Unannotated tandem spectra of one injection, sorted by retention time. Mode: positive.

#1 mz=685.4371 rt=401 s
123.009 1
685.437 100

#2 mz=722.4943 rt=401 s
383.131 2
439.199 10
440.199 2
495.261 40
496.264 12
497.261 2
551.325 34
552.330 17
553.335 3
607.391 34
608.392 12
609.399 2
663.454 17
664.461 8
665.462 2
685.437 100
686.440 23
703.441 1

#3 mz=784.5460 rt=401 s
122.065 100
123.069 8
124.056 34
127.092 3
137.029 3
195.078 2
207.074 4
237.092 4
423.225 3
439.192 5
495.260 15
496.269 8
551.329 24
552.340 5
607.399 16
608.401 4
663.456 11
664.463 3

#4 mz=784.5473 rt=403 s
118.090 6
122.065 100
123.065 12
124.056 39
125.059 6
413.170 4
440.199 6
495.261 26
496.275 8
551.322 27
552.335 14
607.394 25
608.394 14
663.456 25
664.456 13
781.201 5
781.413 6
782.438 7

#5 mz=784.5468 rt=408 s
122.065 100
123.010 8
123.062 10
124.055 30
207.083 6
209.056 6
251.106 6
283.101 5
329.144 5
427.223 5
495.261 18
551.334 11
552.324 8
607.395 18
663.447 7
664.461 6
781.429 5
782.437 6

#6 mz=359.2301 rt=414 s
123.009 3
185.091 4
359.230 100

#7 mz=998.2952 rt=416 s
167.031 9
284.995 18
297.067 8
299.047 38
300.048 14
355.059 100
356.059 34
357.059 18
359.018 46
360.020 9
361.015 10
371.090 53
372.094 15
373.081 10
429.082 31
430.083 11
431.081 13
445.112 16

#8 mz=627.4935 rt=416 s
181.065 2
197.056 2
237.095 2
285.114 2
329.144 4
515.371 4
625.392 2
627.497 100

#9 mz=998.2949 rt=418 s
223.045 16
225.026 10
284.994 18
297.069 8
299.048 42
300.048 11
355.060 100
356.061 38
357.057 17
359.019 40
360.018 12
371.091 42
372.094 17
373.088 13
429.085 32
430.084 11
431.080 10
445.115 11

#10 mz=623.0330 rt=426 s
181.059 7
237.092 7
253.088 7
295.138 8
323.139 8
331.944 15
393.962 24
413.970 20
415.968 16
457.984 12
475.997 11
477.984 17
540.004 100
541.008 16
557.973 7
558.021 22
621.414 16
623.029 87

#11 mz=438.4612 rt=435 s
123.010 1
200.218 7
228.249 1
242.230 1
270.266 17
271.267 3
293.125 2
357.136 2
438.459 100

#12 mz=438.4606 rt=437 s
137.027 2
177.065 2
200.216 5
221.096 2
242.228 2
267.107 2
270.263 12
271.267 5
277.127 2
438.461 100

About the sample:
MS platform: impact HD
Extract: methanol; C18 solid phase extraction
Material: culture supernatant (exometabolome)
Run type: medium control
Dataset: Pseudo-nitzschia multistriata
Tags: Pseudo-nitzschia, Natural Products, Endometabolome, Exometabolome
